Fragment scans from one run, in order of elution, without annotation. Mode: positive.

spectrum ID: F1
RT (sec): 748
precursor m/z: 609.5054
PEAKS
{609.5067, 100}
{283.2656, 15}
{284.2660, 5}
{257.2361, 4}
{299.1620, 4}
{256.2326, 4}
{607.4924, 3}
{311.2912, 2}
{607.9005, 2}
{282.3133, 2}
{337.1027, 2}
{606.5242, 2}
{145.1047, 2}
{309.2752, 1}
{471.3777, 1}
{183.0865, 1}
{245.2255, 1}
{113.0928, 1}
{324.2847, 1}
{366.1437, 1}
{426.1727, 1}
{394.4396, 1}

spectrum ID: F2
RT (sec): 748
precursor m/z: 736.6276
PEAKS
{255.2306, 100}
{256.2341, 14}
{241.2130, 10}
{283.2651, 8}
{269.2458, 7}
{736.6325, 6}
{242.2155, 5}
{453.2956, 4}
{734.6110, 4}
{411.3596, 4}
{437.4277, 3}
{362.9204, 3}

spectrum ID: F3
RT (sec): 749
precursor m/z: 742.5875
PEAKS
{742.5869, 100}
{739.5844, 58}
{740.5900, 42}
{133.0862, 24}
{283.2648, 20}
{397.3855, 20}
{307.2725, 19}
{256.2398, 17}
{403.2394, 16}
{333.3177, 14}
{336.9305, 13}
{210.1327, 13}
{215.1282, 13}
{95.0834, 13}
{226.9488, 12}
{255.2332, 11}
{168.1453, 11}
{293.2192, 11}
{319.2233, 11}
{399.3376, 11}
{213.1394, 10}
{739.4764, 10}

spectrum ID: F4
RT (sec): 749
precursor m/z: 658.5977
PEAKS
{309.2774, 100}
{311.2965, 29}
{655.5336, 21}
{310.2783, 18}
{317.1652, 18}
{656.5443, 15}
{281.2440, 13}
{283.2556, 9}
{344.2267, 8}
{247.1069, 8}
{343.2299, 7}
{133.0774, 7}
{149.1317, 7}
{215.1788, 6}
{334.2104, 5}
{447.2898, 5}
{473.3466, 5}
{377.2419, 5}
{233.0230, 4}
{191.1730, 4}
{312.2969, 4}
{465.4627, 4}

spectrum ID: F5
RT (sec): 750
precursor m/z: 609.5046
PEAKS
{609.5039, 100}
{283.2616, 25}
{256.2331, 5}
{355.0702, 4}
{607.4916, 3}
{257.2338, 3}
{299.1629, 2}
{309.2762, 2}
{409.3768, 2}
{255.2377, 2}
{90.9770, 2}
{311.2965, 2}
{355.2742, 1}
{326.3112, 1}
{132.0863, 1}
{149.1303, 1}
{303.2851, 1}
{496.8205, 1}
{205.1176, 1}
{365.1369, 1}
{328.3201, 1}
{607.4292, 1}

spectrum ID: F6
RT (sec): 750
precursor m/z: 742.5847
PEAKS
{742.5909, 100}
{740.6021, 27}
{739.5669, 17}
{307.2621, 15}
{255.2354, 9}
{226.9479, 9}
{457.3073, 8}
{419.2268, 8}
{402.2309, 7}
{193.1929, 7}
{740.5526, 6}
{283.2609, 6}
{395.3834, 6}
{284.2697, 6}
{431.2704, 6}
{351.3040, 6}
{385.3401, 6}
{135.1194, 6}
{375.2621, 6}
{421.9233, 5}
{455.3148, 5}
{153.0895, 5}

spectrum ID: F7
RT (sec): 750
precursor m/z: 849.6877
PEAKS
{849.6871, 100}
{847.6680, 26}
{565.4239, 22}
{563.4120, 15}
{281.2453, 13}
{87.0421, 10}
{343.2690, 9}
{846.6876, 8}
{337.0929, 8}
{115.0758, 8}
{151.1108, 8}
{134.1020, 7}
{177.1559, 7}
{783.6016, 7}
{355.0852, 7}
{177.1140, 7}
{567.4266, 6}
{847.6190, 6}
{789.6503, 6}
{803.2090, 6}
{121.0656, 6}
{233.1142, 6}

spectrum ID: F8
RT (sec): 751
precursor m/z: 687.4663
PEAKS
{685.4282, 100}
{409.2651, 30}
{687.4681, 27}
{505.3292, 21}
{685.5049, 17}
{283.2626, 17}
{467.8113, 16}
{331.2052, 13}
{117.0923, 13}
{297.2723, 13}
{233.1736, 12}
{389.2572, 11}
{429.7845, 11}
{447.2896, 11}
{467.3241, 11}
{680.4595, 10}
{380.2481, 10}
{175.1333, 10}
{684.6479, 10}
{282.2741, 10}
{405.2234, 10}
{157.1197, 9}

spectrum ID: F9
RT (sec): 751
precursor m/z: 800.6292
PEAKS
{800.6247, 100}
{117.0919, 46}
{798.6867, 35}
{732.6384, 34}
{797.6437, 30}
{798.6217, 29}
{797.6180, 25}
{798.5727, 25}
{215.1426, 24}
{622.4235, 24}
{158.1241, 23}
{483.3951, 23}
{175.1364, 22}
{372.2419, 19}
{621.4166, 19}
{273.1928, 19}
{313.1985, 18}
{795.5430, 18}
{795.8864, 18}
{554.3654, 17}
{417.3271, 17}
{293.2041, 16}

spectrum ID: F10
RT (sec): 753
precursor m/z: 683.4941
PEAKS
{366.1389, 100}
{663.4558, 73}
{365.1354, 55}
{117.0904, 45}
{338.1105, 41}
{664.4534, 38}
{175.1318, 32}
{233.1747, 31}
{337.1033, 28}
{607.3890, 26}
{447.2905, 24}
{621.4150, 21}
{608.3896, 21}
{505.3323, 21}
{679.4586, 20}
{681.5628, 19}
{551.3299, 18}
{409.2634, 17}
{339.1119, 16}
{273.1873, 15}
{438.2866, 15}
{563.3752, 14}

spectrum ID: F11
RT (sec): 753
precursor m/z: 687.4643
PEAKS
{685.4335, 100}
{667.6426, 8}
{448.2951, 7}
{233.1809, 7}
{679.4526, 7}
{666.6301, 7}
{389.2506, 7}
{297.2837, 6}
{175.1340, 6}
{447.2856, 5}
{409.2633, 5}
{117.0904, 5}
{680.4632, 5}
{684.5527, 4}
{157.1221, 4}
{438.7872, 4}
{563.3823, 4}
{622.4180, 4}
{505.3358, 4}
{621.4164, 3}
{101.0961, 3}
{283.2642, 3}

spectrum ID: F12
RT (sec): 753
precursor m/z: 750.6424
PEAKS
{283.2597, 100}
{750.6431, 23}
{747.5892, 23}
{269.2428, 22}
{255.2303, 15}
{243.9487, 14}
{137.1596, 11}
{175.1348, 9}
{212.2440, 9}
{117.0870, 9}
{213.1215, 9}
{748.5540, 8}
{327.2147, 8}
{262.2452, 8}
{730.6992, 8}
{435.3015, 8}
{387.2160, 7}
{336.2120, 7}
{340.0344, 7}
{438.7997, 7}
{574.5407, 7}
{279.2882, 7}

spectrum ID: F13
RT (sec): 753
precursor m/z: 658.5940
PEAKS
{309.2761, 100}
{281.2474, 62}
{655.5305, 38}
{311.2914, 37}
{317.1694, 29}
{283.2581, 28}
{656.5402, 21}
{310.2783, 19}
{656.4736, 14}
{121.1014, 13}
{101.0613, 12}
{343.2198, 11}
{209.1125, 10}
{282.2468, 9}
{495.2793, 9}
{574.9054, 9}
{108.0857, 8}
{219.2183, 8}
{340.1168, 8}
{267.2238, 8}
{375.2677, 7}
{654.5339, 7}

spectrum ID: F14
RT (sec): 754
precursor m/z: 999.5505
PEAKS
{337.1030, 100}
{338.1053, 23}
{685.4319, 15}
{686.4352, 5}

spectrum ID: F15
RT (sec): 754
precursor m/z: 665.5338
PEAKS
{665.5324, 100}
{495.2628, 50}
{551.3273, 50}
{309.2773, 44}
{663.5454, 43}
{439.2039, 20}
{607.3896, 20}
{496.2656, 14}
{310.2803, 14}
{663.4548, 13}
{662.6014, 12}
{552.3278, 9}
{608.3947, 9}
{226.9525, 8}
{325.1995, 7}
{337.1080, 6}
{283.2538, 5}
{255.2294, 5}
{351.2302, 5}
{663.6681, 4}
{361.2325, 4}
{281.2469, 4}

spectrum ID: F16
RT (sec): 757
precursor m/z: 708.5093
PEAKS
{365.1357, 100}
{551.3246, 66}
{607.3839, 58}
{495.2652, 45}
{663.4489, 44}
{552.3276, 22}
{608.3937, 20}
{664.4572, 17}
{366.1351, 13}
{496.2690, 12}
{439.1947, 9}
{553.3298, 9}
{367.1442, 8}
{665.4597, 7}
{175.1078, 5}
{497.2588, 5}
{139.0776, 5}
{233.1561, 5}
{551.3880, 5}
{177.1651, 4}
{158.9633, 4}
{269.2456, 4}

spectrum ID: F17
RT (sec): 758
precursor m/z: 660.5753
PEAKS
{495.2646, 100}
{551.3268, 76}
{309.2777, 64}
{607.3889, 42}
{281.2485, 35}
{439.2029, 31}
{496.2666, 22}
{552.3287, 17}
{608.3967, 16}
{310.2798, 13}
{311.3032, 8}
{282.2512, 8}
{440.2062, 6}
{317.1664, 6}
{657.5062, 6}
{255.2294, 6}
{658.5280, 5}
{307.2621, 5}
{383.1423, 5}
{312.3003, 4}
{147.1190, 4}
{219.2102, 4}

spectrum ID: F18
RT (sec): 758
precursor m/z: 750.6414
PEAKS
{283.2614, 100}
{284.2623, 16}
{748.5853, 11}
{747.5870, 10}
{750.6371, 9}
{311.2947, 9}
{685.4368, 8}
{133.0851, 6}
{269.2436, 5}
{255.2325, 5}
{262.2500, 4}
{271.2640, 3}
{233.1495, 3}
{497.3621, 3}

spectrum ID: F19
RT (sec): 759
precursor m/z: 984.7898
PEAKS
{283.2612, 100}
{984.7971, 94}
{284.2641, 23}
{319.1637, 16}
{982.8051, 15}
{325.1934, 14}
{415.3394, 14}
{244.1604, 11}
{115.0776, 10}
{981.7341, 9}
{195.1741, 9}
{161.1161, 9}
{131.0706, 9}
{175.1273, 8}
{982.7353, 8}
{323.1852, 8}
{319.2356, 7}
{371.2361, 7}
{783.5074, 7}
{126.1005, 7}
{649.4984, 6}
{786.6056, 6}

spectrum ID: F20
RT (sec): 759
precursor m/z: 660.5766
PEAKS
{495.2625, 100}
{309.2757, 76}
{551.3253, 72}
{607.3873, 39}
{439.1995, 25}
{496.2646, 24}
{281.2463, 20}
{552.3318, 19}
{311.2903, 17}
{317.1650, 9}
{310.2841, 9}
{608.3825, 8}
{383.1415, 7}
{440.2191, 5}
{657.5096, 5}
{282.2461, 4}
{312.3008, 4}
{89.0588, 4}
{375.2455, 4}
{527.4311, 4}
{307.2662, 4}
{111.0830, 4}

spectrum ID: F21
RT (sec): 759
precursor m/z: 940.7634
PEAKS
{283.2632, 100}
{940.7527, 55}
{284.2639, 27}
{315.2867, 17}
{938.6754, 13}
{415.3389, 12}
{223.1722, 12}
{133.0883, 11}
{157.1184, 9}
{395.3571, 9}
{283.1753, 9}
{135.1024, 8}
{278.1191, 8}
{294.9337, 8}
{279.1089, 8}
{202.1618, 8}
{277.1184, 8}
{333.2017, 8}
{240.1452, 8}
{779.5773, 8}
{880.6624, 8}
{354.1865, 8}

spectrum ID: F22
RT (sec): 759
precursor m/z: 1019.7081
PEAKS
{1016.7347, 100}
{1019.7023, 71}
{1017.7418, 53}
{663.4542, 51}
{1016.2202, 46}
{215.1441, 46}
{1017.2258, 41}
{355.2825, 40}
{175.1348, 31}
{302.2176, 30}
{911.6260, 28}
{99.0804, 24}
{291.2195, 21}
{563.3807, 21}
{389.2700, 20}
{679.4641, 20}
{356.2786, 20}
{854.5827, 17}
{343.1613, 17}
{117.0920, 16}
{447.2927, 15}
{1015.7766, 15}

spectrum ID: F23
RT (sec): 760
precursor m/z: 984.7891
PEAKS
{283.2605, 100}
{984.7898, 89}
{284.2660, 35}
{133.0843, 24}
{226.9492, 16}
{125.1369, 9}
{244.1656, 9}
{247.1048, 9}
{89.0592, 9}
{784.5291, 8}
{838.5744, 8}
{273.1649, 8}
{203.1755, 7}
{746.5682, 7}
{337.0949, 7}
{759.5604, 7}
{541.4130, 7}
{982.7497, 7}
{227.2327, 7}
{301.0551, 7}
{365.3341, 7}
{327.2617, 6}

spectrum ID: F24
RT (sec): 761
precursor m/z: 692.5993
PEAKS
{255.2301, 100}
{256.2308, 35}
{283.2674, 20}
{269.2438, 13}
{379.2544, 11}
{690.5651, 7}
{689.5185, 6}
{448.2923, 6}
{298.2801, 6}
{412.3616, 5}
{293.0944, 5}
{226.9471, 5}
{195.1422, 5}
{109.1024, 5}
{421.8985, 5}
{380.2566, 4}
{532.3533, 4}
{158.9648, 4}
{525.8264, 4}
{309.2737, 4}
{177.1187, 3}
{117.0918, 3}

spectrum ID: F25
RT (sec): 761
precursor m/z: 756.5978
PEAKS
{756.5978, 100}
{175.1326, 34}
{753.5740, 25}
{233.1713, 23}
{754.6171, 23}
{115.0761, 21}
{117.0906, 17}
{506.3372, 15}
{445.2281, 14}
{754.7203, 13}
{387.2319, 13}
{249.2210, 12}
{715.5304, 12}
{187.1353, 12}
{380.2465, 11}
{262.1881, 11}
{737.5135, 11}
{447.2817, 11}
{686.4510, 10}
{257.2275, 10}
{309.2765, 10}
{224.1667, 10}

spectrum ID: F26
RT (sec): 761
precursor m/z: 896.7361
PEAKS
{283.2605, 100}
{896.7261, 51}
{894.7152, 31}
{157.1232, 26}
{175.1330, 14}
{893.6918, 13}
{139.1105, 12}
{231.2229, 12}
{595.4805, 11}
{838.6399, 10}
{853.5939, 10}
{438.2795, 10}
{685.4609, 10}
{893.7599, 10}
{177.1102, 10}
{612.4072, 10}
{503.4138, 10}
{285.2748, 9}
{371.3089, 9}
{450.3490, 9}
{497.3395, 9}
{269.2494, 8}

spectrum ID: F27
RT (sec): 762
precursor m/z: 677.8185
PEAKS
{365.1349, 100}
{337.1025, 59}
{663.4525, 56}
{607.3911, 24}
{366.1388, 24}
{664.4512, 16}
{608.3990, 11}
{551.3240, 9}
{338.1081, 9}
{291.2160, 4}
{226.9505, 3}

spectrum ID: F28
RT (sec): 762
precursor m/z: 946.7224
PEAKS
{946.7253, 100}
{284.2679, 19}
{337.1017, 18}
{942.7646, 17}
{943.6404, 17}
{139.0726, 16}
{283.2508, 15}
{93.0721, 14}
{943.7690, 14}
{881.6635, 14}
{285.2782, 13}
{151.1074, 12}
{265.1929, 12}
{125.0969, 12}
{191.1687, 12}
{372.3093, 12}
{222.1433, 11}
{944.7014, 11}
{295.1563, 11}
{825.6353, 11}
{373.2708, 11}
{942.6980, 11}

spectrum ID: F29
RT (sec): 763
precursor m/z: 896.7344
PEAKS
{283.2612, 100}
{896.7470, 39}
{894.6876, 22}
{284.2593, 17}
{697.5062, 12}
{569.4559, 11}
{226.9455, 11}
{233.1723, 10}
{133.0869, 10}
{233.0777, 9}
{525.3553, 9}
{230.1381, 8}
{471.3310, 8}
{233.1494, 8}
{149.1309, 8}
{555.8870, 8}
{892.7221, 8}
{100.0831, 7}
{369.2334, 7}
{467.8401, 7}
{838.6375, 7}
{729.5124, 7}

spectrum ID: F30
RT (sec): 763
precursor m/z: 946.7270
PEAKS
{946.7185, 100}
{942.7651, 15}
{284.2647, 15}
{943.6917, 15}
{283.2624, 13}
{111.1208, 13}
{272.2660, 11}
{226.9494, 10}
{389.3660, 10}
{903.6203, 10}
{447.2906, 9}
{416.3423, 9}
{323.2285, 8}
{93.0697, 8}
{498.3290, 8}
{142.1641, 8}
{351.2243, 8}
{189.0973, 8}
{605.4383, 8}
{764.1920, 8}
{944.7139, 7}
{107.0834, 7}

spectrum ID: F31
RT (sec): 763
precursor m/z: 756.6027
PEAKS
{756.6003, 100}
{753.5625, 19}
{753.6240, 18}
{216.9242, 13}
{291.2157, 13}
{157.1246, 12}
{505.3410, 12}
{233.1787, 12}
{117.0911, 11}
{293.2121, 10}
{754.5822, 9}
{445.2276, 9}
{176.1380, 9}
{409.2596, 8}
{754.6436, 8}
{408.2737, 8}
{175.1236, 8}
{244.1694, 7}
{283.2555, 7}
{284.2682, 7}
{752.6345, 6}
{115.0723, 6}

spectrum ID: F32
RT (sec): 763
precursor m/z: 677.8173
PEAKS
{365.1341, 100}
{337.1034, 38}
{663.4516, 28}
{366.1385, 19}
{607.3881, 18}
{338.1053, 12}
{664.4512, 6}
{608.3923, 5}
{551.3255, 4}
{367.1386, 3}

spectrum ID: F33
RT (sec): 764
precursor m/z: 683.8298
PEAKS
{233.1732, 100}
{447.2903, 89}
{117.0910, 79}
{664.4523, 74}
{505.3348, 73}
{663.4525, 71}
{365.1353, 65}
{607.3882, 60}
{157.1215, 59}
{175.1325, 57}
{563.3760, 52}
{366.1374, 51}
{621.4200, 46}
{608.3909, 46}
{679.4614, 45}
{215.1453, 45}
{186.1227, 43}
{389.2502, 43}
{291.2121, 36}
{680.4654, 31}
{273.1839, 30}
{438.2805, 28}

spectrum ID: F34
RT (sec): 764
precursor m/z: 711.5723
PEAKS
{711.5699, 100}
{366.1383, 48}
{365.1368, 37}
{607.3867, 22}
{401.2277, 17}
{686.7938, 16}
{709.5333, 15}
{687.1283, 14}
{709.5863, 14}
{687.4661, 13}
{552.3347, 11}
{401.2595, 10}
{133.0878, 9}
{551.3322, 9}
{664.4672, 9}
{373.2273, 8}
{495.2742, 8}
{708.5958, 8}
{496.2684, 7}
{371.2579, 7}
{608.4002, 7}
{235.1649, 7}

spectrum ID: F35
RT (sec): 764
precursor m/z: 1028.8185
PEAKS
{365.1336, 100}
{1028.8195, 27}
{366.1337, 24}
{283.2619, 22}
{1026.6818, 8}
{367.1388, 6}
{327.2946, 5}
{620.5448, 5}
{147.1215, 5}
{685.4270, 5}
{208.8904, 4}
{159.1432, 4}
{239.1459, 4}
{330.0006, 4}
{337.0981, 4}
{565.4164, 4}
{362.9157, 3}
{1027.2244, 3}
{762.6337, 3}
{177.1075, 3}
{716.5424, 3}

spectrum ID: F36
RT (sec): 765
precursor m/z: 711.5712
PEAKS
{711.5715, 100}
{366.1374, 21}
{365.1357, 15}
{709.5820, 9}
{551.3221, 8}
{607.3850, 7}
{284.2611, 7}
{135.1163, 6}
{686.7949, 5}
{708.6196, 5}
{495.2551, 5}
{399.2207, 5}
{402.2422, 5}
{663.4566, 4}
{401.2265, 4}
{707.5750, 4}
{553.3267, 4}
{95.0499, 4}
{708.5150, 4}
{664.4401, 4}
{687.1365, 3}
{295.1609, 3}

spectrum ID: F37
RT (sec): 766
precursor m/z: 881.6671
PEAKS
{881.6732, 100}
{311.2905, 30}
{879.6732, 21}
{878.7218, 21}
{745.6015, 18}
{283.2597, 16}
{663.5324, 16}
{269.2447, 14}
{495.3315, 13}
{565.4165, 12}
{306.2253, 12}
{309.2745, 12}
{565.4428, 12}
{343.2306, 12}
{441.3660, 11}
{823.6362, 11}
{877.7222, 11}
{573.4451, 10}
{357.3463, 10}
{232.8972, 10}
{323.2881, 10}
{258.0208, 10}

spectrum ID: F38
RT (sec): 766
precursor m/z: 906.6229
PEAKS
{838.6288, 100}
{902.6870, 30}
{839.6472, 24}
{903.7145, 23}
{904.7079, 20}
{366.1358, 11}
{187.1475, 11}
{158.9655, 10}
{695.5874, 10}
{99.0460, 10}
{839.9191, 9}
{325.2092, 9}
{117.0924, 8}
{588.3812, 8}
{902.7753, 8}
{901.6638, 8}
{283.2759, 8}
{195.1363, 8}
{305.2675, 8}
{415.2826, 8}
{688.4854, 8}
{303.2278, 8}

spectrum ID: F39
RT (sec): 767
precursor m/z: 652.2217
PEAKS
{337.1025, 100}
{338.1054, 18}
{255.2297, 7}
{256.2341, 5}
{339.1057, 4}

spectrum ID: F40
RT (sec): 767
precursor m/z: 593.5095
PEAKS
{593.5099, 100}
{591.4915, 8}
{283.2689, 7}
{570.3164, 5}
{214.1636, 4}
{218.9187, 4}
{591.3708, 4}
{105.0706, 4}
{227.1992, 4}
{284.2751, 4}
{591.5772, 4}
{197.1120, 4}
{177.1271, 4}
{227.9556, 3}
{237.0289, 3}
{312.3201, 3}
{223.1217, 3}
{283.1676, 3}
{525.4498, 3}
{285.2747, 3}
{589.5143, 3}
{202.1679, 3}

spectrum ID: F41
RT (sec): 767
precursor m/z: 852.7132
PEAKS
{283.2621, 100}
{850.6944, 50}
{849.6855, 44}
{852.7104, 41}
{849.6252, 13}
{309.2735, 13}
{151.1197, 12}
{284.2691, 11}
{136.1145, 11}
{565.4200, 10}
{338.1075, 10}
{448.3833, 9}
{223.1550, 9}
{850.5895, 9}
{187.1548, 9}
{282.2046, 9}
{227.1383, 9}
{327.2784, 9}
{566.4192, 8}
{133.0836, 8}
{514.3864, 8}
{295.2040, 8}

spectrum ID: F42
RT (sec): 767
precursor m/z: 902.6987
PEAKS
{902.6957, 100}
{283.2632, 52}
{838.6351, 49}
{284.2636, 46}
{899.7447, 33}
{898.7386, 24}
{285.2792, 16}
{900.6758, 16}
{897.6843, 15}
{880.9315, 14}
{898.6719, 14}
{375.1710, 14}
{899.6718, 14}
{381.2566, 14}
{338.2001, 14}
{417.7523, 14}
{555.3949, 13}
{133.1032, 13}
{161.0968, 13}
{495.8133, 13}
{245.1457, 12}
{465.1871, 12}

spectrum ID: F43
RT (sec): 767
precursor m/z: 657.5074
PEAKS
{654.5324, 100}
{317.1715, 67}
{655.5376, 45}
{309.2737, 33}
{361.2342, 18}
{311.2928, 13}
{347.2177, 12}
{318.1802, 12}
{283.2609, 10}
{319.1713, 10}
{190.1743, 10}
{653.5239, 10}
{343.2229, 10}
{195.1073, 9}
{155.1032, 9}
{310.8368, 8}
{340.1162, 8}
{375.2460, 8}
{301.1434, 8}
{135.1120, 8}
{178.0888, 8}
{189.1601, 8}

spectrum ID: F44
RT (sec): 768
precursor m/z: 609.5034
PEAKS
{609.5043, 100}
{283.2590, 11}
{607.5131, 9}
{295.2010, 5}
{284.2722, 2}
{256.2356, 2}
{257.2329, 2}
{264.2689, 2}
{255.2332, 1}
{296.2040, 1}
{310.3229, 1}
{294.1328, 1}
{337.1079, 1}
{137.0680, 1}
{163.0001, 1}
{239.2421, 1}
{570.2850, 1}
{133.0930, 1}
{607.0270, 1}
{268.1609, 1}
{221.1413, 1}
{309.2741, 1}

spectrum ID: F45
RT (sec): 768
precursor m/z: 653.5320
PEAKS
{337.1029, 100}
{653.5296, 35}
{338.1074, 18}
{339.1058, 6}
{651.5435, 4}

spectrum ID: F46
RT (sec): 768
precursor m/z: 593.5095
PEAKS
{593.5056, 100}
{284.2651, 14}
{591.4911, 9}
{337.1018, 8}
{283.1689, 8}
{158.9661, 6}
{125.0918, 6}
{137.0947, 6}
{122.1056, 6}
{311.2307, 5}
{255.2278, 5}
{283.2617, 5}
{278.1418, 5}
{269.1231, 5}
{227.1968, 5}
{319.1289, 5}
{309.2740, 5}
{159.1173, 5}
{312.3239, 5}
{569.3416, 5}
{590.4069, 5}
{347.1160, 4}

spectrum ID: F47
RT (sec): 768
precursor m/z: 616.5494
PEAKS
{281.2471, 100}
{309.2770, 88}
{310.2787, 38}
{311.2934, 28}
{253.2128, 9}
{91.0548, 7}
{366.1526, 7}
{614.4736, 7}
{141.1247, 6}
{237.2170, 6}
{123.1185, 6}
{276.0173, 6}
{185.1517, 6}
{614.5944, 6}
{267.2106, 6}
{254.2227, 6}
{111.1312, 6}
{337.1061, 6}
{158.9679, 6}
{165.1616, 6}
{417.3008, 6}
{99.0451, 5}

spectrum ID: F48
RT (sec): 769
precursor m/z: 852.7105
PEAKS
{283.2615, 100}
{852.7073, 31}
{284.2673, 24}
{849.6884, 22}
{850.6857, 13}
{337.1057, 7}
{226.9505, 7}
{565.4293, 7}
{177.1090, 7}
{566.4215, 6}
{848.6758, 6}
{251.1819, 6}
{205.1555, 6}
{395.3822, 6}
{158.1265, 5}
{315.2855, 5}
{359.0497, 5}
{416.3442, 5}
{320.1792, 5}
{353.3113, 5}
{563.3988, 5}
{719.5684, 5}

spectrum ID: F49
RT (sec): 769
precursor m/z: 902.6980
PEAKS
{902.6951, 100}
{283.2588, 17}
{900.6731, 16}
{898.7374, 12}
{900.7260, 12}
{226.9514, 12}
{899.6911, 12}
{897.7417, 8}
{900.6171, 8}
{133.0977, 7}
{383.3587, 7}
{285.2578, 6}
{506.3829, 6}
{900.2833, 6}
{525.8389, 6}
{89.0579, 6}
{783.6531, 6}
{409.2483, 6}
{244.8333, 6}
{177.1109, 6}
{292.2171, 6}
{366.1234, 6}

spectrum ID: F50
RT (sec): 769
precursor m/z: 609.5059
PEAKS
{609.5037, 100}
{607.5157, 11}
{283.2604, 9}
{295.2047, 7}
{226.9457, 4}
{256.2388, 3}
{337.1065, 3}
{606.5278, 2}
{296.2019, 2}
{284.2630, 2}
{311.2906, 2}
{200.9479, 2}
{381.2379, 1}
{295.3069, 1}
{297.1276, 1}
{109.1033, 1}
{239.2276, 1}
{204.7981, 1}
{292.1958, 1}
{386.9632, 1}
{311.1522, 1}
{337.0689, 1}

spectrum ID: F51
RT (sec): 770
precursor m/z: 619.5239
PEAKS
{619.5229, 100}
{281.2470, 40}
{311.2864, 12}
{282.2484, 7}
{365.1330, 7}
{79.0557, 6}
{309.2794, 4}
{174.1350, 4}
{310.2848, 4}
{145.0958, 4}
{309.2233, 3}
{617.5067, 3}
{213.1883, 3}
{254.2217, 3}
{301.2270, 3}
{223.1249, 3}
{205.1852, 3}
{216.9161, 3}
{234.0677, 3}
{111.0786, 3}
{259.0482, 3}
{297.2697, 3}

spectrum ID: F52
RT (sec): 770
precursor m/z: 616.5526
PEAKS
{309.2776, 100}
{281.2465, 60}
{310.2820, 26}
{311.2933, 24}
{613.4786, 13}
{282.2513, 10}
{219.2104, 10}
{275.1644, 9}
{211.0896, 7}
{261.1527, 6}
{337.1075, 5}
{133.0891, 5}
{280.9214, 5}
{276.2004, 5}
{169.0972, 5}
{239.2004, 5}
{210.1105, 4}
{123.1159, 4}
{533.2404, 4}
{309.3272, 4}
{283.2748, 4}
{99.1162, 4}

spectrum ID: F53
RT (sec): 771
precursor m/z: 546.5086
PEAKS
{255.2305, 100}
{283.2597, 60}
{227.1982, 46}
{256.2384, 26}
{284.2654, 10}
{348.2165, 8}
{91.0550, 8}
{122.0304, 8}
{226.9413, 7}
{231.0085, 7}
{337.1011, 7}
{285.2699, 6}
{217.1340, 6}
{228.2028, 6}
{124.0849, 5}
{229.2045, 5}

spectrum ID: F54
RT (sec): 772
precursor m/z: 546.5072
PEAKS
{255.2295, 100}
{283.2641, 52}
{227.1981, 40}
{284.2639, 19}
{256.2308, 16}
{228.2193, 8}
{124.0838, 8}
{95.0857, 8}
{147.1174, 8}
{285.2766, 8}
{134.1009, 7}
{233.0724, 6}
{283.2297, 5}
{543.4707, 5}
{381.1529, 5}
{283.3029, 5}
{366.9897, 4}
{542.1564, 4}

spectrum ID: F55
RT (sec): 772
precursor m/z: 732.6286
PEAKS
{309.2772, 100}
{310.2841, 28}
{283.2601, 25}
{151.1203, 14}
{160.9676, 11}
{311.2857, 10}
{551.5015, 9}
{221.1494, 9}
{233.1765, 9}
{730.5302, 9}
{177.1088, 9}
{215.1254, 9}
{342.2253, 8}
{422.3071, 8}
{294.9407, 7}
{686.8329, 7}
{467.8279, 7}
{664.6147, 7}
{195.1827, 7}
{299.2339, 7}
{365.0894, 7}
{242.2195, 7}

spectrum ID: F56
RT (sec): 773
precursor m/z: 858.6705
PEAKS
{858.6693, 100}
{678.6088, 16}
{696.6108, 14}
{284.2629, 12}
{855.6787, 11}
{285.2654, 11}
{283.2601, 10}
{679.6059, 10}
{337.1112, 9}
{856.6640, 9}
{719.5223, 9}
{227.1757, 8}
{856.7499, 7}
{217.1987, 7}
{547.4205, 6}
{261.1104, 6}
{663.6157, 6}
{854.6008, 6}
{513.3931, 6}
{134.1070, 6}
{231.1742, 6}
{163.1116, 6}

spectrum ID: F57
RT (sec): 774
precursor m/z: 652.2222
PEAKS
{337.1032, 100}
{338.1083, 22}
{255.2293, 4}

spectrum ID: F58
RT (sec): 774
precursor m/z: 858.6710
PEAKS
{858.6672, 100}
{678.6090, 15}
{284.2650, 13}
{855.6564, 12}
{127.0734, 11}
{523.4267, 10}
{175.1426, 10}
{856.7113, 10}
{220.1809, 10}
{285.2659, 10}
{233.1787, 10}
{153.0866, 9}
{179.1403, 9}
{854.6837, 8}
{157.1011, 8}
{856.6605, 8}
{320.2394, 8}
{307.2931, 7}
{93.0682, 7}
{155.1338, 7}
{701.3952, 7}
{696.6141, 7}

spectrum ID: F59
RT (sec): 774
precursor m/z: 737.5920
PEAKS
{737.5939, 100}
{735.5484, 19}
{309.2806, 18}
{734.5760, 17}
{337.1030, 17}
{158.9635, 13}
{735.6138, 13}
{284.2635, 13}
{453.2993, 13}
{283.2573, 11}
{310.2784, 9}
{175.1469, 8}
{209.1199, 8}
{285.1823, 8}
{417.3013, 8}
{139.1063, 7}
{671.5300, 7}
{540.8820, 7}
{545.4261, 7}
{734.4836, 7}
{269.2567, 7}
{539.3964, 7}

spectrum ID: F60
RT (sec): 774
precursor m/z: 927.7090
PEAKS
{927.7092, 100}
{283.2620, 45}
{924.7618, 32}
{309.2733, 25}
{925.7156, 23}
{923.7513, 18}
{924.0193, 16}
{151.1110, 14}
{226.9512, 13}
{419.2690, 11}
{311.2965, 11}
{133.0919, 11}
{891.4965, 10}
{310.2901, 10}
{393.3455, 10}
{924.6768, 10}
{135.1148, 10}
{592.4764, 9}
{352.8924, 9}
{586.9865, 9}
{923.6827, 9}
{795.5855, 9}

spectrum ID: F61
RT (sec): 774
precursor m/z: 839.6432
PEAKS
{839.6349, 100}
{311.2926, 66}
{283.2590, 35}
{837.6610, 29}
{836.6206, 23}
{835.6411, 21}
{269.2476, 20}
{642.4672, 15}
{226.9556, 15}
{836.6984, 15}
{773.6489, 14}
{115.0736, 14}
{523.4111, 14}
{186.1210, 13}
{497.3220, 13}
{727.6033, 12}
{270.2575, 12}
{302.1840, 12}
{369.3013, 12}
{137.1094, 12}
{356.0675, 12}
{489.4072, 11}

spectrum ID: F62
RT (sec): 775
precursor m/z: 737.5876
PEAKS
{737.5860, 100}
{283.2675, 15}
{735.5790, 10}
{291.1913, 10}
{309.2743, 9}
{735.5383, 7}
{731.1766, 6}
{481.3645, 6}
{688.7998, 6}
{194.1247, 6}
{327.2325, 6}
{429.2426, 6}
{361.2360, 6}
{323.2221, 5}
{161.1293, 5}
{430.2580, 5}
{216.9222, 5}
{255.2069, 5}
{337.2068, 5}
{276.2014, 5}
{226.9494, 5}
{494.3418, 5}

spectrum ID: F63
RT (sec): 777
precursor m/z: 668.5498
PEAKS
{668.5483, 100}
{226.9508, 22}
{665.5676, 16}
{365.1306, 14}
{387.2599, 13}
{217.1638, 12}
{311.2953, 11}
{343.2185, 10}
{321.2364, 10}
{665.5235, 9}
{666.5474, 8}
{666.4493, 8}
{357.2068, 7}
{283.2658, 7}
{409.2549, 7}
{233.1667, 7}
{573.5959, 6}
{175.1467, 6}
{196.1657, 6}
{353.2148, 6}
{82.9445, 6}
{366.1425, 6}

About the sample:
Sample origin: Homo sapiens
Instrument: maXis
Study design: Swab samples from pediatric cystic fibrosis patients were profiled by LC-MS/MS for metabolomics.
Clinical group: pediatric cystic fibrosis
Method: maXis LC-MS/MS
Study: Pediatric CF samples
Keywords: Cystic fibrosis, pediatric
Repository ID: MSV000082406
